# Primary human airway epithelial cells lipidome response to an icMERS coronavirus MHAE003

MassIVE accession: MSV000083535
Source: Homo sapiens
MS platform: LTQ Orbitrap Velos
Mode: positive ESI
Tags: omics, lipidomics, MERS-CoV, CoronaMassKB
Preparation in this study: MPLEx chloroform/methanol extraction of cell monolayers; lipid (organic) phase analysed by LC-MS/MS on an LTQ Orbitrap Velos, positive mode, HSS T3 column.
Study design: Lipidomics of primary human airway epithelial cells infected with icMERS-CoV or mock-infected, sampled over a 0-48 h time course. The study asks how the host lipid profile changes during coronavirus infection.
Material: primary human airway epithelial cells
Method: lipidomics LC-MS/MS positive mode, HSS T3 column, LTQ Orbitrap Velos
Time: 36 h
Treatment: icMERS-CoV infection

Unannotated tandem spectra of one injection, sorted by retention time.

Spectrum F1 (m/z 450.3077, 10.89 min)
391.650 [7.8] | 392.418 [100.0] | 393.403 [78.6] | 395.292 [3.2] | 406.451 [3.0] | 433.534 [8.3]

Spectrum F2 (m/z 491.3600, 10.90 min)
100.112 [49.0] | 308.197 [28.2] | 374.244 [23.9] | 379.269 [5.2] | 392.254 [100.0]

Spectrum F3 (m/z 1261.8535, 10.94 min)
477.687 [34.6] | 550.472 [35.2] | 648.975 [42.3] | 812.564 [47.4] | 940.074 [34.7] | 949.874 [52.6] | 1015.635 [40.6] | 1053.828 [45.8] | 1118.439 [58.6] | 1134.497 [31.4] | 1147.749 [61.5] | 1150.497 [37.2] | 1160.930 [61.8] | 1176.940 [33.1] | 1198.583 [62.2] | 1209.828 [68.8] | 1217.837 [58.9] | 1218.572 [65.3] | 1219.498 [35.2] | 1227.181 [37.0] | 1244.110 [100.0] | 1252.920 [92.7]

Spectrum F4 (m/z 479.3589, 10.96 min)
112.882 [3.3] | 122.832 [5.0] | 163.167 [3.3] | 182.922 [4.0] | 184.793 [4.0] | 283.857 [3.5] | 308.197 [68.2] | 374.245 [39.8] | 392.254 [100.0] | 422.439 [3.9]

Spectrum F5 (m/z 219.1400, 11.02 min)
107.130 [3.9] | 135.062 [18.5] | 137.170 [5.0] | 145.169 [4.3] | 151.162 [6.8] | 159.177 [6.3] | 163.153 [28.1] | 173.146 [6.7] | 177.058 [30.2] | 178.111 [3.5] | 191.192 [33.4] | 201.213 [100.0] | 202.187 [4.7]

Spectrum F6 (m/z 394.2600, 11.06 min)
140.107 [3.9] | 239.197 [7.0] | 281.196 [42.3] | 282.200 [12.6] | 308.198 [15.9] | 309.200 [55.8] | 310.203 [100.0] | 375.248 [4.5] | 376.250 [57.3] | 394.261 [32.3]

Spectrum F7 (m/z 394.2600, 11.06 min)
281.285 [7.9] | 308.312 [3.6] | 309.289 [10.8] | 310.274 [4.4] | 375.373 [100.0] | 376.337 [37.4]

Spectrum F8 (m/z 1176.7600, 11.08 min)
337.272 [26.2] | 373.085 [15.6] | 546.841 [18.4] | 627.382 [39.7] | 628.177 [17.5] | 685.888 [13.8] | 807.122 [18.3] | 838.476 [44.7] | 852.382 [22.2] | 857.002 [29.1] | 947.135 [13.5] | 985.208 [14.6] | 1037.121 [27.6] | 1042.141 [42.1] | 1058.686 [15.1] | 1061.476 [22.2] | 1083.066 [14.2] | 1089.964 [72.7] | 1091.878 [36.2] | 1115.753 [32.2] | 1158.734 [23.2] | 1159.869 [100.0]

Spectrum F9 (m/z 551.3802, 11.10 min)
392.392 [100.0] | 393.124 [7.7] | 533.550 [44.5]

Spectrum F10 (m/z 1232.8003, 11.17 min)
324.241 [61.6] | 416.094 [55.4] | 550.664 [70.9] | 709.254 [41.8] | 878.712 [38.7] | 883.156 [100.0] | 894.601 [47.3] | 932.441 [51.9] | 936.910 [82.4] | 968.793 [47.0] | 995.058 [86.1] | 1019.420 [30.6] | 1047.788 [36.8] | 1076.853 [53.8] | 1128.151 [41.0] | 1130.453 [31.7] | 1146.217 [35.8] | 1189.564 [48.8] | 1190.776 [53.5] | 1200.652 [42.2] | 1202.654 [43.3] | 1205.656 [53.6]

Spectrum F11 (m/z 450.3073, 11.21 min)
168.965 [4.9] | 216.188 [5.4] | 259.165 [4.7] | 292.700 [4.6] | 308.196 [57.9] | 324.878 [5.6] | 352.744 [5.9] | 354.972 [4.3] | 361.756 [4.0] | 374.244 [35.8] | 392.254 [100.0] | 450.308 [6.0]

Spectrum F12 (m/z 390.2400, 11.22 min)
223.236 [3.9] | 306.336 [100.0] | 307.313 [23.1] | 362.439 [6.7] | 372.393 [8.6]

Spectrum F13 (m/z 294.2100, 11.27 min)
210.151 [4.7] | 220.236 [3.4] | 221.232 [4.1] | 222.276 [8.1] | 236.182 [10.6] | 237.296 [7.0] | 238.205 [22.2] | 258.295 [12.1] | 264.046 [4.2] | 265.766 [4.1] | 276.279 [100.0] | 277.262 [40.3]

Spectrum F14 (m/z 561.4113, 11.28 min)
170.193 [66.3] | 392.335 [100.0] | 393.322 [3.8] | 449.456 [9.9] | 467.295 [3.4] | 485.504 [4.5] | 501.524 [3.4] | 503.492 [12.1] | 529.440 [3.3] | 532.604 [67.3] | 533.583 [34.2] | 542.700 [3.2] | 543.543 [11.4] | 544.578 [4.5]

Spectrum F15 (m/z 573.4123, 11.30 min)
182.170 [100.0] | 183.052 [4.6] | 383.313 [3.5] | 392.343 [31.4] | 461.507 [5.4] | 515.437 [3.9] | 528.574 [3.8] | 539.511 [9.2] | 541.462 [4.1] | 555.555 [9.6] | 556.585 [5.6] | 562.578 [5.2]

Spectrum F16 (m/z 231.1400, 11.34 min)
107.075 [3.8] | 121.161 [6.7] | 123.153 [3.7] | 135.111 [71.2] | 135.933 [3.0] | 157.184 [7.8] | 161.184 [34.9] | 161.982 [6.5] | 171.014 [7.9] | 175.140 [100.0] | 175.946 [10.0] | 189.187 [54.5] | 203.208 [35.2] | 214.239 [4.9]

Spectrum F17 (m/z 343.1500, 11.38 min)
177.221 [4.8] | 193.165 [3.6] | 221.178 [100.0] | 222.034 [6.4] | 287.208 [4.0] | 297.338 [26.1]

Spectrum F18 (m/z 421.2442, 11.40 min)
140.143 [5.4] | 281.245 [9.1] | 376.260 [100.0]

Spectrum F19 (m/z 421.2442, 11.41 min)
281.340 [5.6] | 319.285 [100.0] | 320.176 [4.8] | 337.273 [16.1] | 375.408 [6.9] | 376.397 [59.4] | 403.400 [6.6] | 404.402 [4.1]

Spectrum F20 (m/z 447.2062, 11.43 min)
165.031 [8.3] | 241.062 [3.3] | 297.125 [5.9] | 353.188 [45.6] | 391.144 [22.9] | 447.206 [100.0]

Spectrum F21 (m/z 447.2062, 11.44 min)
297.279 [3.3] | 335.315 [3.6] | 353.291 [64.6] | 354.020 [3.8] | 391.277 [100.0] | 392.132 [3.2] | 429.413 [12.1] | 431.243 [4.2]

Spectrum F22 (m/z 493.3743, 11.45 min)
215.187 [3.3] | 380.462 [12.3] | 392.406 [100.0] | 393.422 [17.5] | 394.403 [8.1] | 417.357 [16.6] | 430.429 [8.7] | 433.354 [6.1] | 435.508 [14.0] | 447.402 [11.8] | 448.376 [62.1] | 449.115 [4.2] | 457.413 [3.0] | 475.689 [29.9] | 476.398 [40.4]

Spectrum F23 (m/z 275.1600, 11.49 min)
135.146 [5.8] | 149.135 [7.7] | 153.187 [76.3] | 169.175 [12.3] | 175.148 [3.6] | 201.180 [4.9] | 205.184 [8.0] | 207.221 [7.2] | 215.248 [10.4] | 219.155 [19.7] | 229.273 [47.7] | 230.202 [3.2] | 233.265 [13.3] | 247.245 [9.0] | 257.304 [100.0]

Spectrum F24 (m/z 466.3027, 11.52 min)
319.367 [27.0] | 320.349 [16.8] | 337.389 [4.8] | 421.415 [100.0] | 422.406 [83.4] | 423.015 [5.0]

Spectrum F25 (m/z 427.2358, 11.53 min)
129.076 [8.4] | 140.074 [45.9] | 140.910 [4.4] | 185.228 [6.2] | 255.281 [4.7] | 269.236 [36.9] | 293.340 [4.0] | 295.370 [4.5] | 305.325 [5.8] | 324.395 [3.3] | 325.342 [4.5] | 341.298 [6.6] | 367.442 [14.6] | 369.433 [7.6] | 380.651 [4.9] | 385.447 [4.1] | 391.429 [9.9] | 395.385 [12.6] | 408.378 [16.8] | 409.458 [100.0] | 410.477 [40.7] | 418.969 [5.4]

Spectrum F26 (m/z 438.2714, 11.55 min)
96.081 [9.6] | 107.003 [4.8] | 145.087 [5.3] | 149.060 [11.0] | 181.070 [4.7] | 195.138 [6.7] | 251.252 [4.4] | 252.212 [5.3] | 280.220 [4.6] | 298.201 [52.7] | 299.204 [27.1] | 299.729 [5.3] | 302.754 [4.9] | 309.200 [17.6] | 310.202 [30.1] | 327.077 [14.8] | 338.232 [57.5] | 339.236 [100.0] | 376.251 [25.3] | 383.138 [16.9] | 393.257 [13.2] | 394.261 [55.6]

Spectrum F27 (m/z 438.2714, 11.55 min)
298.334 [15.3] | 299.283 [4.5] | 338.379 [43.7] | 339.359 [28.5] | 379.400 [6.2] | 381.413 [3.3] | 383.312 [10.1] | 393.454 [12.7] | 394.417 [77.1] | 395.378 [4.2] | 422.400 [100.0]

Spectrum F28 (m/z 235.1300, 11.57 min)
113.102 [32.9] | 135.121 [100.0] | 149.038 [5.4] | 165.087 [7.0] | 167.211 [6.0] | 175.178 [26.4] | 179.157 [5.7] | 189.245 [7.4] | 217.270 [34.0]

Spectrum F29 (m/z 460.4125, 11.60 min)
140.105 [9.7] | 321.362 [30.5] | 348.396 [100.0] | 349.239 [4.5] | 404.331 [5.9] | 442.422 [4.7]

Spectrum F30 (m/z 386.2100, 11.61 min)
242.258 [3.7] | 250.189 [3.1] | 267.329 [4.9] | 297.331 [6.9] | 323.306 [25.1] | 328.391 [4.4] | 330.180 [9.0] | 341.405 [35.8] | 351.364 [7.3] | 369.350 [100.0] | 370.182 [4.7]

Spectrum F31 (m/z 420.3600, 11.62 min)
123.154 [5.8] | 140.169 [7.5] | 140.993 [5.7] | 179.154 [3.7] | 220.074 [3.7] | 317.745 [3.7] | 322.371 [7.2] | 336.342 [15.9] | 348.112 [7.6] | 357.296 [20.1] | 358.225 [5.0] | 360.384 [4.7] | 361.426 [7.2] | 364.380 [18.8] | 374.216 [7.5] | 375.458 [12.8] | 376.426 [7.5] | 377.416 [4.8] | 388.294 [9.7] | 390.434 [4.5] | 402.452 [100.0] | 403.407 [21.6]

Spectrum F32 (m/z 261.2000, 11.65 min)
123.165 [7.9] | 139.105 [14.6] | 149.106 [12.1] | 173.178 [4.3] | 191.157 [14.3] | 201.251 [7.1] | 205.254 [18.2] | 233.286 [42.2] | 234.080 [3.5] | 243.305 [100.0]

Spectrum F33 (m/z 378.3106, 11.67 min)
266.320 [96.0] | 267.003 [12.2] | 333.413 [100.0] | 334.360 [5.0]

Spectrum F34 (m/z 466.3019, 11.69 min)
100.112 [3.1] | 140.107 [6.6] | 140.143 [10.6] | 149.059 [6.2] | 184.073 [13.4] | 235.119 [14.8] | 236.126 [6.0] | 253.129 [3.0] | 291.194 [100.0] | 319.176 [27.6] | 320.184 [10.5] | 328.158 [3.1] | 337.187 [72.0] | 364.159 [4.7] | 375.251 [53.7] | 381.144 [3.3] | 393.259 [5.6] | 420.221 [3.1] | 421.244 [8.1] | 448.217 [13.9]

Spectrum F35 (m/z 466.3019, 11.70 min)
319.315 [23.3] | 392.426 [7.6] | 393.402 [9.7] | 403.286 [3.9] | 420.827 [11.7] | 421.445 [100.0] | 448.475 [20.1] | 449.486 [5.9]

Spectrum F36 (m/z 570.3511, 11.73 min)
123.117 [25.8] | 140.107 [5.0] | 149.060 [4.3] | 155.130 [3.7] | 159.065 [3.1] | 176.092 [5.5] | 202.107 [6.0] | 216.123 [98.3] | 242.138 [3.7] | 258.133 [3.5] | 316.199 [4.4] | 356.231 [91.7] | 382.246 [3.7] | 570.351 [100.0]

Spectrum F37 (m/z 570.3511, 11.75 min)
216.151 [46.4] | 216.842 [4.7] | 298.283 [4.0] | 316.363 [4.2] | 356.328 [100.0] | 357.346 [4.0] | 392.392 [7.0] | 416.432 [3.4] | 438.419 [8.3] | 507.578 [4.8] | 509.454 [3.3] | 512.566 [3.2] | 524.505 [3.7] | 525.515 [9.8] | 534.392 [3.3] | 551.638 [3.1] | 552.510 [12.5] | 553.441 [7.5] | 555.570 [4.7]

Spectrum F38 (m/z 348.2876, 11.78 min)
127.096 [6.2] | 136.044 [17.4] | 140.168 [17.9] | 206.156 [3.7] | 220.049 [3.3] | 235.228 [24.9] | 236.273 [7.9] | 274.318 [7.3] | 291.316 [4.6] | 303.337 [16.8] | 313.385 [11.0] | 330.407 [100.0] | 331.409 [44.9] | 332.309 [4.4] | 333.366 [7.1]

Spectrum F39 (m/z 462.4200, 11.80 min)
140.182 [6.0] | 141.163 [3.7] | 321.394 [10.7] | 322.401 [24.7] | 323.401 [4.0] | 349.415 [100.0] | 350.390 [17.1]

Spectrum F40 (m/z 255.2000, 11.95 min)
127.143 [9.5] | 135.171 [6.2] | 137.178 [13.2] | 139.118 [9.1] | 140.187 [5.4] | 149.158 [6.1] | 151.162 [45.3] | 152.065 [3.0] | 153.177 [12.9] | 171.200 [6.4] | 183.225 [3.3] | 191.213 [36.4] | 191.955 [5.2] | 195.221 [100.0] | 196.144 [8.3] | 201.243 [7.3] | 209.253 [32.3] | 210.131 [3.6] | 213.255 [5.2] | 220.080 [8.1] | 227.233 [4.5] | 238.243 [10.0]

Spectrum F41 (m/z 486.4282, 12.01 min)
140.115 [10.7] | 300.678 [11.6] | 347.382 [22.3] | 348.351 [3.9] | 374.421 [100.0] | 375.439 [4.9] | 384.397 [3.0] | 405.431 [8.8] | 423.484 [22.6] | 428.441 [3.4] | 431.359 [3.3] | 441.320 [19.4] | 451.393 [8.5] | 454.363 [3.8] | 467.670 [3.9] | 468.429 [19.5] | 469.395 [17.8]

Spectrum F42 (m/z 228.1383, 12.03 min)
128.163 [8.4] | 129.117 [4.1] | 154.176 [3.1] | 168.206 [8.9] | 171.149 [7.9] | 172.152 [5.4] | 186.212 [6.1] | 192.225 [39.4] | 194.127 [3.0] | 196.248 [3.5] | 209.216 [6.1] | 210.215 [100.0] | 211.169 [51.1]

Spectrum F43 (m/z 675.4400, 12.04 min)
95.049 [3.2] | 95.086 [3.7] | 133.086 [33.1] | 137.060 [3.8] | 140.143 [5.4] | 155.070 [4.4] | 177.112 [8.7] | 199.096 [3.9] | 227.200 [100.0] | 243.123 [3.9] | 287.148 [5.1] | 331.174 [3.6] | 603.410 [6.4]

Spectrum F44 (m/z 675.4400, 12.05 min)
227.254 [10.4] | 562.578 [3.8] | 563.552 [7.9] | 603.568 [4.0] | 647.732 [3.0] | 657.832 [9.2] | 658.617 [35.6] | 667.130 [100.0]

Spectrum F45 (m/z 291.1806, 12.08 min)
169.170 [10.5] | 179.086 [20.2] | 219.226 [3.2] | 221.231 [5.4] | 235.150 [100.0] | 235.840 [10.4] | 273.285 [30.4]

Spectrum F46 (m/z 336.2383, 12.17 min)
149.112 [8.2] | 195.214 [4.1] | 215.192 [3.3] | 263.250 [3.2] | 277.209 [4.8] | 279.333 [4.1] | 281.308 [3.8] | 291.287 [12.5] | 292.252 [17.3] | 305.371 [3.3] | 319.323 [100.0] | 320.349 [4.2]

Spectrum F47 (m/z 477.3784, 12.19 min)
211.223 [4.0] | 305.376 [3.4] | 365.437 [100.0] | 375.457 [3.0] | 390.429 [5.9] | 401.464 [3.8] | 432.469 [3.9] | 445.488 [3.0] | 459.503 [17.5] | 460.463 [7.0]

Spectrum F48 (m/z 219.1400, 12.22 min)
96.090 [5.2] | 135.162 [15.1] | 158.990 [8.3] | 162.180 [4.3] | 177.139 [15.8] | 178.112 [5.5] | 201.244 [100.0]

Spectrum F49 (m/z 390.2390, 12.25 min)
223.188 [4.1] | 306.326 [100.0] | 307.294 [18.5] | 362.373 [4.7]

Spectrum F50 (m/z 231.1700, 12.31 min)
109.101 [35.0] | 133.065 [14.1] | 135.080 [45.1] | 147.080 [30.7] | 149.096 [21.3] | 161.096 [43.7] | 173.096 [7.8] | 175.112 [100.0] | 175.148 [47.8] | 189.127 [59.5] | 203.106 [13.3] | 203.143 [26.0]

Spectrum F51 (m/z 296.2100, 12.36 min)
222.185 [27.3] | 223.232 [53.9] | 224.054 [4.8] | 277.706 [14.5] | 279.319 [100.0] | 279.953 [11.4] | 280.805 [4.7]

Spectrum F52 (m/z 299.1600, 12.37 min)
83.093 [20.5] | 123.137 [26.3] | 125.161 [15.5] | 135.062 [15.7] | 137.180 [15.2] | 149.111 [60.8] | 163.110 [34.1] | 171.177 [13.1] | 215.223 [33.9] | 227.217 [23.6] | 239.297 [48.8] | 241.291 [51.6] | 243.238 [96.7] | 261.184 [18.4] | 271.300 [100.0]

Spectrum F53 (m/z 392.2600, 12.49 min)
290.183 [7.7] | 306.181 [8.7] | 307.184 [29.7] | 308.197 [100.0] | 374.243 [49.0]

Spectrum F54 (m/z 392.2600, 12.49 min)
289.341 [6.2] | 290.352 [5.7] | 306.358 [5.6] | 307.381 [20.2] | 374.415 [100.0] | 375.113 [10.4]

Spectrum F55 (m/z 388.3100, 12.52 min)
163.211 [28.4] | 230.248 [3.1] | 258.308 [3.3] | 286.314 [3.6] | 306.339 [5.3] | 314.368 [6.7] | 325.402 [63.1] | 326.392 [3.6] | 328.390 [7.1] | 332.315 [24.7] | 343.268 [100.0] | 344.161 [5.3] | 372.133 [63.8] | 373.420 [39.9] | 374.271 [5.0]

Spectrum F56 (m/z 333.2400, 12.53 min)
149.189 [4.4] | 195.232 [3.8] | 221.265 [3.1] | 245.245 [6.7] | 255.212 [9.6] | 263.279 [5.1] | 275.341 [5.2] | 315.332 [100.0] | 315.985 [17.2]

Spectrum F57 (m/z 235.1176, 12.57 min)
135.152 [13.7] | 165.176 [7.1] | 167.199 [8.7] | 175.185 [6.7] | 179.152 [47.1] | 189.208 [9.2] | 217.278 [100.0] | 218.164 [11.4]

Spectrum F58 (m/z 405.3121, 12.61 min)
151.179 [3.5] | 168.173 [4.1] | 169.198 [28.2] | 170.198 [100.0] | 171.185 [4.1] | 237.244 [7.8] | 277.307 [5.5] | 279.274 [4.1] | 303.304 [4.1] | 306.340 [3.8] | 330.372 [5.9] | 331.380 [4.1] | 332.337 [23.3] | 347.408 [8.9] | 348.372 [3.8] | 349.226 [29.6] | 359.436 [3.2] | 369.370 [4.2] | 373.440 [5.4] | 386.471 [7.9] | 387.422 [42.2] | 388.447 [5.0]

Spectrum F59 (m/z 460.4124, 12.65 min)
116.085 [3.8] | 140.159 [80.6] | 140.984 [3.0] | 189.241 [3.2] | 300.318 [3.9] | 349.314 [45.3] | 360.015 [3.2] | 361.116 [3.0] | 387.702 [9.1] | 388.387 [25.7] | 397.472 [14.6] | 400.380 [4.4] | 403.676 [18.1] | 404.400 [100.0] | 405.340 [7.1] | 409.120 [3.3] | 415.490 [9.0] | 416.654 [3.6] | 432.470 [3.6] | 443.489 [8.9]

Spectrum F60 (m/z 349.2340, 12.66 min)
136.125 [54.8] | 218.241 [6.6] | 256.298 [15.3] | 332.411 [12.4] | 333.300 [100.0] | 334.113 [4.0]
